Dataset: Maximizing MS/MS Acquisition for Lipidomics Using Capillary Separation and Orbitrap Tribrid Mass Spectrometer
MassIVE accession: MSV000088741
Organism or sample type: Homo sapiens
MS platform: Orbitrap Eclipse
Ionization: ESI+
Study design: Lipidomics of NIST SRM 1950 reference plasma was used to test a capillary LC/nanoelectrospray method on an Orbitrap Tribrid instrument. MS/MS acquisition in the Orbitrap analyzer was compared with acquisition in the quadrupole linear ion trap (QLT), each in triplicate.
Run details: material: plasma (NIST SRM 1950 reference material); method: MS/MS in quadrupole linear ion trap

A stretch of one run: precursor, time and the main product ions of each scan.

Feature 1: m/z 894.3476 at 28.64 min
86.0230	4
87.0890	4
103.9951	5
184.0150	9
201.1350	4
223.1090	4
240.9790	5
245.2750	3
264.1871	7
266.8631	5
283.9740	6
300.9580	3
308.9830	3
315.3000	75
315.9001	11
316.3051	100
316.7331	8
317.2851	50
317.7010	7
353.2440	4
355.9900	4
356.8710	3
414.2420	4
457.3690	3
506.0890	6
626.7950	6
658.0021	7
689.6100	4
711.5480	4
799.4080	5
817.8281	4
835.5940	7
858.4200	3
876.6041	4
877.2701	22
877.7760	4

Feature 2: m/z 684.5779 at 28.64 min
67.0410	11
69.0000	4
71.0570	4
73.0310	7
81.1010	4
85.0590	11
86.9971	6
91.0600	3
95.1261	9
97.0741	4
109.1070	10
111.0760	4
112.9550	5
136.9990	3
172.9820	3
184.0870	3
239.2010	9
265.3200	5
269.1930	3
284.8980	4
299.0921	6
336.3720	3
355.0481	5
358.9410	23
397.3330	13
411.4210	73
422.2600	3
425.3741	64
429.1140	14
439.3700	12
439.7630	5
537.1031	4
537.6180	100
560.4221	5
560.8440	6
569.6390	6

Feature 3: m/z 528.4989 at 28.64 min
68.8980	2
70.9110	3
85.0021	13
86.0451	7
102.0930	100
104.1021	21
125.1550	3
133.1730	3
141.1180	2
162.9040	3
165.1191	2
175.1520	5
184.0200	29
200.9720	5
228.0510	2
247.2460	2
262.2610	3
283.1690	3
313.0120	3
322.1721	2
328.2071	4
345.6740	2
387.1370	2
398.3630	2
444.4840	2
466.7840	3
469.1970	5
472.3480	5
479.1410	2
493.2970	2
510.1720	3

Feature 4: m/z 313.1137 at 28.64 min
55.0321	2
57.0131	21
67.0250	2
71.0871	10
81.0490	4
83.1140	4
85.1090	6
91.0201	100
95.1100	6
99.0731	3
148.9960	48
257.2491	3

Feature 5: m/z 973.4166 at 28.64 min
83.1190	15
100.0750	100
105.0401	4
117.9490	7
129.0780	5
184.1730	88
186.0360	9
266.0381	20
300.8520	6
308.2720	6
320.1510	3
331.9061	10
357.7440	5
363.6780	8
368.9860	7
388.9520	3
390.1560	8
400.0510	6
403.3960	6
427.0480	4
437.4130	4
445.0550	7
493.6030	6
515.4171	12
530.5530	10
533.7551	8
600.2350	4
607.2590	15
630.5160	8
678.2090	7
695.9340	11
789.5410	4
790.4300	4
790.7530	11
931.7290	8
956.6580	11

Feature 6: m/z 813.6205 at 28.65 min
87.0860	32
87.8980	18
106.1070	3
126.0880	13
127.1590	3
183.9360	100
185.9230	2
264.2631	2
611.6570	2
794.7241	3

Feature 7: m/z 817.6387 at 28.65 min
86.0971	5
184.1120	100
185.0360	31
186.0361	20
187.0410	3

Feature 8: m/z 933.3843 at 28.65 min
99.9620	4
101.8690	6
104.0980	24
147.0060	3
184.0070	15
202.9691	4
205.8590	5
248.9951	5
305.0590	4
305.9130	100
314.1660	66
359.1350	3
375.0161	6
530.3300	4
533.3330	5
576.5800	4
592.5090	3
601.1260	4
627.6740	3
632.5491	5
648.3930	3
650.5901	8
661.2231	5
686.7340	3
691.6920	3
723.1990	3
756.6710	5
760.5740	4
777.5081	5
809.7790	2
820.4760	3
835.5390	3
870.7110	4
874.3820	20
875.0330	3
887.5080	3

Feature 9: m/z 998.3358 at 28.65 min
86.0740	6
91.0650	5
104.0320	14
124.9631	26
183.9870	100
184.8880	14
185.1950	3
224.8990	4
230.2720	3
284.1840	2
299.2661	8
329.7050	3
337.9150	2
354.9540	2
356.7570	4
358.8020	2
415.2650	3
436.9360	7
548.6770	4
586.1150	3
605.4140	2
612.9350	2
628.5460	2
629.0420	4
632.4710	3
664.1280	4
814.8790	2
815.6411	20
952.3021	3

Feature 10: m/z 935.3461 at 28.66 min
105.0971	4
118.0100	5
266.7860	2
271.9731	3
306.0300	11
313.8890	2
314.3120	77
315.2480	100
315.9150	10
461.7100	2
559.7551	2
576.4820	2
577.7070	3
580.1531	2
620.3440	2
628.9860	3
666.6180	2
685.4270	4
691.6160	4
758.6440	4
819.0441	4
875.2390	15

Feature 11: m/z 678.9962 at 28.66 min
358.7830	39
384.6671	8
385.9330	4
386.6970	63
387.2470	7
387.8240	4
399.6940	6
400.7850	4
401.4790	15
401.9600	8
403.0230	7
415.8760	4
427.8851	9
428.5090	22
428.8850	24
429.3391	5
442.7640	5
443.4580	8
443.9680	10
468.8860	5
469.1940	5
470.0700	12
470.7820	42
485.6850	13
486.0220	6
486.8380	6
511.2130	6
512.4410	6
512.8530	34
513.3450	9
526.7831	4
527.8820	40
555.0551	100
555.8201	4
586.5020	4
587.0270	12

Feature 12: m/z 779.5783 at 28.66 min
71.0140	4
81.0850	9
85.0320	5
86.0350	11
91.0330	4
93.0771	6
95.1021	4
107.0440	4
109.0460	5
133.0210	7
146.9081	27
184.0740	100
185.0610	21
186.0361	7
187.1590	7
335.2081	7
361.3110	6
362.2521	11
385.4270	5
387.1851	14
388.2031	21
389.4671	9
390.3480	8
390.7090	5
418.2150	5
431.1170	4
596.5820	34
633.5931	11
633.9010	5
638.5911	19
653.4911	7
654.7271	4
655.5790	51
720.4260	6
720.7270	11
762.2010	5

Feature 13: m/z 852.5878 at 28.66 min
86.0031	13
87.0580	3
125.1100	4
162.8831	17
184.0470	100
185.0630	14
186.0460	3
273.0781	3
284.1100	5
372.1540	3
490.3240	2
505.1280	4
523.1730	2
571.4750	4
670.5610	10
748.4420	4
793.5140	5
794.1520	2
794.5440	31

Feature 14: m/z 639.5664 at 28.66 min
67.0020	4
68.0240	5
69.0520	15
71.0491	12
81.0790	10
83.0500	17
93.0600	7
95.0810	12
96.0600	3
97.0530	6
98.0511	4
107.1160	6
109.1410	9
111.0701	14
119.1591	6
120.9550	4
123.1630	6
125.1580	6
135.0610	7
149.1180	4
163.0411	3
247.2330	7
264.2381	7
337.2601	8
338.2671	24
338.7650	6
339.3470	36
340.3400	51
341.2521	31
342.4070	14
471.3931	9
527.4551	66
535.2000	4
583.4750	55
602.6080	7
604.5870	100

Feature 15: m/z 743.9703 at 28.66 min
86.0850	4
124.8890	2
184.0880	100
185.0120	14
186.1170	4
266.1510	3
299.1320	3
354.8531	2
359.0330	5
385.0890	7
401.0590	4
412.7640	10
426.7610	3
427.8490	9
438.6731	2
454.7230	6
469.7720	16
496.8490	3
510.7340	3
511.8230	7
525.9470	2
537.0831	3
538.8961	25
578.8020	3
603.5750	5
620.5850	7
620.9351	19
701.9360	4

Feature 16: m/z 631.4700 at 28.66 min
66.9340	54
69.0271	22
71.0301	36
81.0800	100
82.9990	39
85.0070	36
93.0270	16
97.1251	41
99.1021	5
104.1020	4
105.0630	6
107.1010	9
109.0570	67
121.0741	25
123.1180	38
124.9081	4
132.9901	5
135.0950	17
147.0171	8
148.9860	15
151.0500	9
163.0361	7
165.0640	4
179.1020	4
183.9821	9
191.1670	8
221.1520	4
235.2401	5
249.2311	7
267.3140	20
273.1400	11
291.3550	25
347.3220	10
448.3600	10
613.2341	4
613.6130	8

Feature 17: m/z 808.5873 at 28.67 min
86.1071	8
146.9330	5
184.0531	100
184.9640	3
603.6180	3
624.6560	4
625.6301	37
749.6280	21

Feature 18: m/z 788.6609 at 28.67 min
183.9770	100
185.8970	12
524.4730	3

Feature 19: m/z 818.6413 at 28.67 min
86.0701	6
184.1030	100
185.0800	32
186.0141	22
187.0181	6
635.5601	3
759.5520	6

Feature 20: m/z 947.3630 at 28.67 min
90.9250	33
146.9470	36
168.1041	35
183.9651	75
201.1090	34
206.1551	67
294.0810	43
316.1860	36
327.9850	31
332.1470	42
333.0690	25
359.4000	33
363.2291	58
392.4770	61
394.1340	50
455.8260	30
462.9100	39
489.4750	25
498.9601	47
516.8160	50
549.0010	24
553.7560	23
563.2921	46
565.0320	24
584.2100	24
589.4540	36
592.3260	35
625.9310	33
657.3400	31
666.3900	100
749.4750	43
808.9220	38
821.2360	32
844.3300	67
874.4140	23
875.2780	56

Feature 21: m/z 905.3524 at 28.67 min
81.0520	17
86.1231	21
90.9960	16
103.9911	15
183.9420	59
208.2030	16
220.9861	39
224.9901	32
238.9190	22
239.2350	36
249.0100	14
269.1660	29
281.0570	16
299.1160	20
306.0001	16
315.3410	13
324.7891	29
325.2340	18
330.3920	16
344.4180	11
355.0230	86
358.9710	100
401.0660	14
429.0970	63
521.8980	14
532.2520	13
552.2810	19
563.1530	16
607.6230	12
615.3800	15
631.7380	16
693.9360	22
762.3360	11
779.6520	15
829.8041	34
888.8231	17

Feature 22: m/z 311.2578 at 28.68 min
54.9420	8
56.9341	20
67.0060	6
69.0001	13
71.0560	6
73.0070	19
83.1011	14
85.1070	7
91.0620	18
93.1310	3
97.0360	12
101.0881	2
109.1440	7
111.1411	8
121.0670	11
123.0720	3
135.1290	10
137.1370	3
139.0461	3
149.1490	3
163.0401	3
219.2500	2
221.0580	72
223.1861	3
225.0611	38
226.8900	7
227.2200	3
229.2650	2
237.0980	3
239.0851	100
266.2160	2
293.3651	3

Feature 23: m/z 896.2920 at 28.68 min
86.0981	30
104.0820	10
142.1660	5
184.0460	100
194.8400	8
267.9181	23
278.8700	5
289.9750	5
325.9250	6
352.2640	12
368.0240	5
374.3770	5
400.1940	6
468.1420	10
475.0811	5
486.0610	5
492.4730	6
505.0900	6
506.4001	15
508.0851	7
530.4040	8
587.8120	11
600.9651	9
614.9190	9
640.6610	5
642.6251	5
660.3900	4
710.4871	10
715.8740	9
755.1020	5
787.0040	6
838.4460	17
852.5500	7
853.0460	6
867.8911	7
880.8520	5

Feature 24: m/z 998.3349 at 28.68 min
93.9410	4
104.0851	11
124.9380	32
126.0870	16
184.0911	100
184.9070	10
197.8301	8
223.1430	3
254.1031	8
292.0301	4
306.6951	5
331.1410	5
340.7330	4
355.0881	7
355.7840	8
356.4111	13
374.2690	7
445.9070	6
465.0961	4
536.4610	6
587.3170	4
597.3760	6
604.8580	4
605.2390	4
613.8510	25
629.4630	8
651.5310	7
660.0630	12
689.4720	5
802.1080	6
815.8240	7
883.2090	8
896.6620	6
902.9340	13
915.2780	9
938.6730	6

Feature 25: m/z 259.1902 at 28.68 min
54.9980	59
57.0151	88
66.9960	34
69.0720	39
83.0531	33
84.9280	22
95.0570	18
98.9180	38
99.9521	18
101.0900	100
105.0150	28
107.0210	66
109.0190	43
111.0881	90
119.1470	24
121.0390	35
123.0381	49
129.0460	88
135.1381	32
141.0150	20
143.1100	19
147.0810	55
149.0270	61
156.8391	26
158.9611	25
160.9930	62
175.1380	56
181.1150	20
182.9890	17
185.1320	27
188.8471	23
199.1990	25
203.2070	57
213.1421	20
216.9680	55
241.0030	66

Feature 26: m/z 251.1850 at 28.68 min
55.0800	6
56.9220	57
58.9721	95
59.9230	40
87.1180	10
95.0800	9
99.0670	10
100.9820	32
102.0770	5
103.0291	9
109.0960	8
120.0520	6
121.0030	16
135.9720	8
139.1150	7
149.0800	31
149.9180	33
150.9371	10
152.1501	14
154.1130	16
161.9250	8
163.1351	6
173.9541	6
177.8930	6
179.0850	8
188.1030	6
192.9610	8
196.0380	57
206.0170	11
208.1041	12
209.2001	14
209.9630	6
224.0571	18
234.0590	63
235.0280	100
236.0291	8

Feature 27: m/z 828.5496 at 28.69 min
86.0480	11
125.0061	3
146.9680	8
184.0450	100
185.0210	6
198.0500	5
606.4660	2
623.4680	2
645.5460	33
769.5050	14

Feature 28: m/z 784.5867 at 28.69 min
87.0650	35
126.0740	14
183.9000	100
262.2291	5
584.6410	4
767.7170	5

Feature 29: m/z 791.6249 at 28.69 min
86.1170	5
184.0430	100
185.0730	35
186.1140	22
187.0251	4
314.3780	46
774.3220	10

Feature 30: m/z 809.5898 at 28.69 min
86.1080	8
146.9950	5
184.0390	100
185.0500	13
604.5881	3
625.6400	7
626.5760	28
750.6490	20

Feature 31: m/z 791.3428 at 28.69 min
184.1221	100
185.0390	15
186.0860	9
186.9311	2
314.3580	19
315.3070	32
651.5270	2
733.5180	2
775.3751	12

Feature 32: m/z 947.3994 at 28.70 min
74.9900	75
104.0830	14
122.1350	23
184.2060	20
210.2330	33
238.2030	16
261.1511	26
277.0640	12
280.8230	12
286.1571	17
290.9060	52
314.0991	38
330.1050	13
331.9380	31
365.2440	20
460.8400	12
467.4390	31
495.2570	26
551.1870	15
563.3390	22
564.6901	49
575.8010	35
584.0670	25
603.5560	12
607.8181	19
608.4940	16
624.8890	40
666.3450	100
711.2211	48
753.0760	15
760.2580	12
810.2000	14
831.5370	21
859.2250	30
888.1190	18
889.4760	41

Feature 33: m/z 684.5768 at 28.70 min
66.9210	11
85.0940	3
95.1190	8
96.0611	3
97.0630	9
112.9520	5
123.1260	8
135.1390	3
155.1040	4
184.0930	27
225.0961	4
239.2141	7
272.2660	6
279.0871	3
284.1410	4
299.1310	3
327.3840	3
341.0520	3
356.0950	3
358.8700	5
360.1950	5
397.3320	7
398.3130	4
411.2730	7
412.3280	24
425.4050	16
426.3630	28
430.0361	5
430.4101	3
440.1950	7
453.3640	3
499.3510	5
537.5790	14
538.6251	60
570.6370	100
601.4700	3

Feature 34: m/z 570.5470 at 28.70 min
67.0250	49
67.9440	14
68.9540	65
70.9750	91
81.0520	95
82.0731	24
83.0630	71
83.9571	13
85.0600	65
86.0570	28
93.0371	19
95.0470	100
97.0200	31
107.1321	15
109.0500	50
110.0500	12
121.1320	22
123.0950	20
125.0880	18
133.0950	18
135.1040	54
136.1290	22
137.1310	28
143.0960	12
149.1301	13
153.0450	13
154.0590	12
226.2390	40
254.1651	26
255.2310	26
272.3200	38
272.7751	17
273.2141	43
459.2480	17
515.1481	17
515.5050	13

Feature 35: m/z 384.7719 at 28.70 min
72.9330	6
90.9521	4
99.0510	5
123.0240	5
149.0240	11
167.0350	7
193.1870	3
202.0581	6
221.0990	18
225.0521	44
227.0150	11
234.1331	4
238.9630	20
281.0810	2
283.9680	2
284.8010	5
295.0951	5
299.0920	7
334.8020	6
356.7660	100

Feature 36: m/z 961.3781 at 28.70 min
88.0880	100
104.0110	6
120.9140	8
144.9160	8
159.0760	11
168.9060	16
183.9551	20
201.1470	30
314.1510	8
400.1821	6
522.3440	16
534.3030	9
539.0350	10
585.4980	20
591.2410	8
602.7700	9
604.1970	9
607.7440	5
635.2240	7
653.1520	15
674.3390	7
692.3150	11
694.4080	13
806.6580	11
809.2230	15
840.0471	14
884.4460	11

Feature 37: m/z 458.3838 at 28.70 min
56.9140	3
67.0220	6
71.0740	9
74.0020	7
83.0331	6
88.0910	11
102.0321	5
109.1000	21
119.0841	5
121.0221	6
122.9790	3
125.1220	5
127.1390	100
133.0120	3
134.8950	4
139.1230	6
153.0810	10
157.0660	3
165.0371	3
175.0710	3
181.1250	47
185.0970	13
199.1210	47
203.0181	54
217.2350	6
228.8231	4
271.1111	5
308.2241	48
315.0930	10
346.0160	3
357.3670	4
384.7941	3
390.7551	5
398.0670	3
402.2550	3
440.3430	5

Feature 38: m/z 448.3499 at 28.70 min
57.0320	23
58.0570	5
70.9950	27
73.0700	16
75.0581	11
85.0890	29
90.9460	16
93.0360	5
94.1071	6
98.9860	21
125.0311	7
149.0201	100
149.9700	26
167.0400	19
171.1201	7
181.0310	7
199.2140	17
201.1460	6
206.0930	8
210.0670	5
223.0300	6
279.2511	8
280.1580	5
284.9410	7
294.2600	9
300.0751	7
313.3031	5
344.0610	6
356.2480	5
359.8010	7
360.1480	11
360.7770	13
361.9561	66
413.4561	8
430.3231	19
448.3560	75

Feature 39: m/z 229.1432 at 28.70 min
55.0300	14
56.9911	6
66.9840	5
68.9871	23
71.0770	4
72.9630	2
81.0060	4
83.0220	7
85.0951	2
88.0001	8
97.0580	4
100.0680	100
100.9890	3
105.0620	7
107.9990	11
108.9950	4
111.1130	4
113.0961	2
114.0450	11
115.0960	12
117.1000	2
123.0761	3
130.9751	3
135.0960	3
140.9670	2
145.0030	3
147.1700	3
150.9881	12
155.0350	2
169.0120	3
173.0340	3
183.1211	5
184.9900	2
187.0991	3
211.0891	4
229.1431	80

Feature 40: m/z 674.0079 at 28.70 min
184.0531	14
314.2961	11
314.7090	5
353.8641	10
369.3450	5
369.9010	10
371.4600	5
381.9050	32
383.2730	5
390.0060	8
422.8850	5
423.9711	30
424.7480	6
430.8841	5
439.1241	7
440.0250	5
444.7200	8
452.6510	5
465.8180	32
476.0010	7
480.8240	15
506.6150	4
507.9760	32
522.7530	12
523.3840	9
523.7370	4
530.4470	15
549.9600	100
550.3591	12
550.7010	4
554.9001	5
614.1290	6
618.3420	5
632.1880	6
655.6480	5
656.3980	5
